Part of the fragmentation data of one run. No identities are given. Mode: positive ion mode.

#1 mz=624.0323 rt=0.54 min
477.9879:50 540.0046:114 622.0288:999

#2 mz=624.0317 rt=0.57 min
477.9877:50 540.0048:118 622.0289:999

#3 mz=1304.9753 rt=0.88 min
125.0304:75 179.0073:92 242.9098:71 267.1649:69 499.6986:64 561.9983:64 567.8235:72 616.4340:84 637.8229:93 670.1400:67 681.9443:107 683.9413:99 684.9355:67 686.0825:64 695.7956:67 701.9591:999 702.9630:137 703.9496:272 706.1790:76 711.9447:103 712.9512:71 713.9496:92 720.8119:85 847.8204:92 885.8703:68 886.6573:71 1002.0466:75 1304.9564:163

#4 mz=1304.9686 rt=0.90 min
349.9899:67 365.1556:75 473.0480:61 515.1460:62 515.1956:80 605.9767:62 618.9981:67 619.9579:67 623.0402:66 644.0177:75 654.6342:75 661.9527:74 681.9511:157 683.9501:115 685.9533:91 701.9620:999 702.3282:62 703.9583:353 706.5806:77 711.9554:239 712.9531:73 713.9619:90 735.9023:69 737.1376:64 844.7557:67 883.2219:78 945.3729:67 1304.9877:91

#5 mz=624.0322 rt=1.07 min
477.9878:45 540.0042:113 622.0287:999

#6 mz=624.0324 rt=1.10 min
477.9875:47 540.0046:126 622.0287:999

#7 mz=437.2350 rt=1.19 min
108.0755:80 136.9925:87 154.9428:79 157.8837:101 182.0037:89 185.1078:83 187.0638:89 191.0403:95 196.8981:87 208.0352:80 224.1205:87 228.0685:94 229.0724:82 237.9844:80 258.9602:87 261.0339:90 272.9696:83 291.9217:78 310.0975:85 336.1764:80 355.1907:80 357.8012:100 367.8154:82 384.1762:108 393.9742:87 403.0091:89 435.2135:192 437.2332:999

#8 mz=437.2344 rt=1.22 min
136.9367:66 137.0740:63 141.9550:80 158.9946:79 161.9659:63 169.0517:66 178.8664:68 180.8978:107 182.1110:64 200.0878:69 213.8989:70 214.9555:78 222.1311:66 226.0260:68 237.1357:77 238.0672:63 257.9025:74 269.9109:86 280.2225:70 306.1374:80 311.8607:81 312.1662:64 325.1452:74 366.0373:90 403.2087:66 434.8473:74 435.2311:64 437.2339:999

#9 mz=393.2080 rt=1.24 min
109.0386:103 113.0687:90 113.9667:125 157.0565:103 179.0525:101 183.1021:87 206.2501:90 216.1111:106 217.8709:87 232.0969:107 259.1010:107 265.9739:97 267.1566:100 273.1306:95 290.9783:107 297.9948:106 311.1653:216 325.1452:142 327.2238:91 334.1531:123 335.1822:100 341.0852:95 349.1499:88 359.0431:114 367.6591:90 390.0033:109 391.1943:248 393.2070:999

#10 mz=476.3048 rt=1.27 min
131.0694:169 133.0856:999 134.0873:128 139.0715:63 175.0986:56 177.1116:869 210.0066:56 220.8886:62 221.1357:83 227.9456:56 229.0815:57 237.0163:67 238.9574:65 239.1490:156 262.1368:56 279.1255:57 309.0099:61 309.1811:55 327.2064:57 371.2217:90 376.4197:67 398.9055:56 416.1918:65 416.2426:55 419.2346:56 459.2744:150 460.2813:96 461.2826:105

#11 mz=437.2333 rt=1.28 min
66.0610:40 99.9399:48 127.0746:39 127.9914:39 131.9859:44 153.0361:41 158.9219:45 166.9159:37 172.0577:37 174.0660:41 197.1129:46 203.0199:40 206.9672:40 213.9367:43 217.1087:49 223.1408:40 229.1446:37 266.9992:39 268.1731:39 287.0853:40 287.9245:41 306.0365:41 365.1783:42 402.1795:39 404.9464:39 426.6911:44 435.2152:229 437.2333:999

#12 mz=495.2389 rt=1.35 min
100.9699:125 141.0210:103 154.0829:103 179.0445:105 182.0600:100 185.0763:119 193.0589:103 218.1350:108 234.1120:133 243.0957:102 245.0148:98 246.1081:103 255.9621:119 277.1100:124 334.1640:100 335.1203:100 357.3351:113 371.2620:119 381.6596:116 382.2034:100 394.2095:100 433.2035:100 435.2182:525 436.2197:264 437.2343:235 473.2122:109 493.2551:538 495.2376:999

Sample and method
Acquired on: maXis
Method: aqueous extract, maXis
Run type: blank
Data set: Human dataset
